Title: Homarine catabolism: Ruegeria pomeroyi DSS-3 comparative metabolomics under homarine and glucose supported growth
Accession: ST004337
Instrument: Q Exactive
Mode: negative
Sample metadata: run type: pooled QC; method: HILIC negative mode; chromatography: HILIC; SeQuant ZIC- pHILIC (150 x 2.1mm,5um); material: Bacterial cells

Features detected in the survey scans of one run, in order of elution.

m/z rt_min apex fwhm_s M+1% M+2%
333.0283 14.04 6.7e4 6 - -
197.8847 14.04 6.4e4 5 - -
90.0085 14.05 9.2e4 3 - -
115.0752 14.05 1.3e5 102 - -
91.0208 14.05 1.1e5 40 - -
88.0027 14.05 7.8e4 2 - -
84.0078 14.05 6.6e4 6 - -
95.9790 14.05 2.8e5 37 - -
130.0399 14.05 1.7e5 4 - -
159.0667 14.05 1.6e5 5 - -
95.0239 14.05 1.4e5 5 - -
65.0132 14.06 3.4e5 2 - -
66.0085 14.06 2.4e5 3 - -
121.0508 14.06 2.3e5 2 - -
133.0508 14.06 1.5e5 3 - -
65.9973 14.06 1.5e5 5 - -
107.0239 14.06 1.4e5 2 - -
110.0347 14.06 1.4e5 4 - -
186.0777 14.06 1.0e5 4 - -
87.0438 14.06 1.0e5 66 - -
261.8355 14.06 9.4e4 6 - -
67.0289 14.06 7.8e4 4 - -
254.8941 14.06 2.4e5 15 - -
134.9148 14.06 7.7e4 5 - -
82.0285 14.07 2.7e5 4 - -
709.1118 14.07 1.4e5 8 - -
99.0187 14.07 9.5e4 14 - -
80.9639 14.07 2.3e5 23 - -
96.9771 14.07 2.1e5 2 - -
248.9733 14.07 1.3e5 3 - -
96.7118 14.08 2.5e5 2 - -
61.1154 14.08 1.8e5 8 - -
236.8833 14.08 2.1e5 4 - -
61.0359 14.08 1.6e5 6 - -
123.9254 14.08 1.2e5 8 - -
171.9096 14.08 1.2e5 3 - -
61.0367 14.08 1.2e5 4 - -
152.9166 14.09 1.1e5 7 - -
435.9199 14.09 2.3e5 6 - -
96.7117 14.09 1.6e5 1 - -
95.9509 14.10 1.4e5 4 - -
314.8768 14.10 2.7e5 8 - -
118.0398 14.10 2.4e5 8 - -
232.8829 14.10 1.4e5 8 - -
93.0334 14.10 1.2e5 7 - -
87.0439 14.11 8.4e4 1 - -
61.0006 14.11 3.1e5 9 - -
218.9047 14.11 1.3e5 8 - -
198.9183 14.11 1.2e5 9 - -
294.8903 14.11 1.2e5 2 - -
163.0617 14.12 2.5e5 1 - -
120.0555 14.12 2.5e5 8 - -
134.0349 14.12 2.4e5 2 - -
96.7118 14.12 2.0e5 2 - -
198.9267 14.13 1.2e5 6 - -
179.8818 14.13 2.8e5 17 - -
197.8848 14.13 1.4e5 5 - -
73.0282 14.13 1.1e5 9 - -
74.0235 14.13 1.4e5 12 - -
81.9518 14.13 1.3e5 8 - -
184.0066 14.13 9.8e4 3 - -
97.2065 14.14 2.4e5 9 - -
100.9589 14.14 1.4e5 10 - -
96.7120 14.14 2.0e5 3 - -
95.9509 14.14 1.3e5 4 - -
121.0432 14.15 1.5e5 5 - -
215.0736 14.15 1.3e5 22 - -
260.8394 14.15 1.2e5 16 - -
172.0620 14.15 7.1e4 2 - -
88.0027 14.15 2.0e5 10 - -
101.0231 14.15 1.3e5 9 - -
128.0341 14.15 1.2e5 12 - -
84.0078 14.15 9.6e4 2 - -
96.9137 14.15 8.4e4 2 - -
97.9649 14.15 8.0e4 4 - -
136.0505 14.15 3.5e5 2 - -
122.0349 14.15 3.1e5 2 - -
82.0398 14.15 3.0e5 2 - -
148.0506 14.15 2.8e5 3 - -
107.0239 14.15 2.6e5 5 - -
86.0234 14.15 2.5e5 40 - -
176.9966 14.15 2.4e5 2 - -
133.0508 14.15 2.3e5 3 - -
123.0552 14.15 2.2e5 12 - -
124.0505 14.15 2.2e5 2 - -
171.0667 14.15 2.0e5 3 - -
150.0663 14.15 1.9e5 3 - -
157.0509 14.15 1.9e5 3 - -
108.0190 14.15 1.9e5 2 - -
97.0394 14.15 1.8e5 2 - -
138.0662 14.15 1.8e5 2 - -
99.0188 14.15 1.2e5 5 - -
147.0666 14.15 1.1e5 7 - -
227.0264 14.15 1.1e5 3 - -
162.0665 14.15 9.9e4 4 - -
134.9149 14.15 7.1e4 7 - -
97.0098 14.16 3.7e5 1 - -
330.8419 14.16 1.2e5 2 - -
131.0352 14.16 2.8e5 3 - -
110.0347 14.16 2.7e5 4 - -
107.0432 14.16 2.2e5 6 - -
65.9972 14.16 1.9e5 2 - -
130.0399 14.16 1.8e5 3 - -
95.0239 14.16 1.8e5 5 - -
90.0085 14.16 1.4e5 3 - -
189.0775 14.16 1.1e5 2 - -
91.0209 14.16 9.8e4 8 - -
261.8354 14.17 9.2e4 5 - -
117.0180 14.17 9.1e4 9 - -
134.8936 14.17 7.7e4 13 - -
105.0445 14.17 2.5e5 7 - -
101.0595 14.17 8.4e4 22 - -
112.9844 14.18 2.1e5 53 - -
143.9145 14.18 1.4e5 19 - -
152.9165 14.18 8.8e4 6 - -
276.8420 14.19 2.2e5 14 - -
81.9519 14.19 6.6e4 2 - -
611.1439 14.19 8.4e4 2 - -
105.9881 14.19 8.2e4 5 - -
123.9009 14.19 6.1e4 4 - -
96.7120 14.20 1.4e5 2 - -
84.0078 14.20 7.3e4 4 - -
61.0009 14.21 2.5e5 8 - -
108.0191 14.21 9.6e4 7 - -
96.9834 14.21 8.7e4 2 - -
227.0230 14.21 6.1e4 2 - -
63.9913 14.22 6.3e4 6 - -
97.0475 14.22 8.1e4 2 - -
171.9096 14.23 1.5e5 12 - -
88.0391 14.23 6.0e4 5 - -
66.0085 14.24 1.6e5 4 - -
61.9980 14.24 7.9e4 5 - -
61.0358 14.25 5.9e4 3 - -
154.9646 14.25 1.4e5 7 - -
611.1443 14.25 6.2e4 3 - -
68.0129 14.26 3.2e5 3 - -
92.0242 14.26 2.8e5 5 - -
65.9973 14.26 1.5e5 1 - -
138.0662 14.26 9.9e4 6 - -
114.0184 14.26 8.5e4 6 - -
134.0714 14.26 6.8e4 2 - -
69.0081 14.26 6.4e4 3 - -
61.0171 14.26 1.6e5 1 - -
251.8672 14.29 8.4e4 7 - -
96.9082 14.29 9.9e4 2 - -
61.0166 14.30 2.5e5 2 - -
97.0084 14.30 9.6e4 2 - -
214.0814 14.30 8.8e4 4 - -
409.0009 14.33 7.2e4 6 - -
61.0166 14.34 8.4e4 2 - -
270.9253 14.34 1.5e5 6 - -
111.0075 14.34 1.1e5 6 - -
252.9145 14.35 1.7e5 4 - -
195.9052 14.35 1.5e5 29 - -
78.9578 14.35 9.9e4 23 - -
91.0208 14.36 8.0e4 69 - -
61.0171 14.36 7.4e4 2 - -
75.0075 14.36 1.9e5 2 - -
82.0398 14.36 1.7e5 5 - -
99.9245 14.36 1.6e5 57 - -
114.9329 14.37 8.9e4 50 - -
166.9742 14.37 7.1e4 6 - -
336.8586 14.37 6.8e4 10 - -
98.9478 14.38 1.3e5 22 - -
105.0445 14.38 1.5e5 1 - -
101.0232 14.38 7.4e4 145 - -
105.0445 14.40 1.5e5 2 - -
118.9408 14.40 2.8e5 13 - -
75.0075 14.40 1.9e5 20 - -
214.0814 14.43 6.5e4 1 - -
61.0167 14.43 1.1e5 1 - -
61.0169 14.44 8.2e4 3 - -
189.0774 14.45 8.3e4 29 - -
96.9762 14.46 1.5e5 7 - -
61.0165 14.47 6.3e4 1 - -
86.0235 14.47 1.4e5 3 - -
93.0081 14.47 8.4e4 5 - -
272.8831 14.48 1.6e5 40 - -
90.0085 14.48 8.7e4 2 - -
144.0556 14.48 6.6e4 10 - -
92.0241 14.49 2.3e5 11 - -
105.0446 14.49 1.9e5 5 - -
120.0555 14.49 1.9e5 17 - -
121.0508 14.49 1.6e5 15 - -
122.0348 14.49 1.5e5 10 - -
163.0616 14.49 1.4e5 10 - -
159.0667 14.49 1.2e5 10 8 -
111.0551 14.49 9.5e4 31 - -
149.0458 14.49 7.2e4 13 - -
68.0129 14.49 2.0e5 12 - -
82.0398 14.49 1.7e5 24 - -
108.0191 14.49 8.5e4 13 - -
111.0187 14.49 6.8e4 19 - -
235.9531 14.51 1.7e5 192 - -
117.9275 14.52 1.9e5 16 - -
61.0166 14.52 1.2e5 4 - -
61.0168 14.52 9.9e4 2 - -
117.9274 14.55 1.9e5 1 - -
158.9336 14.55 6.9e4 53 - -
95.9789 14.55 2.2e5 15 - -
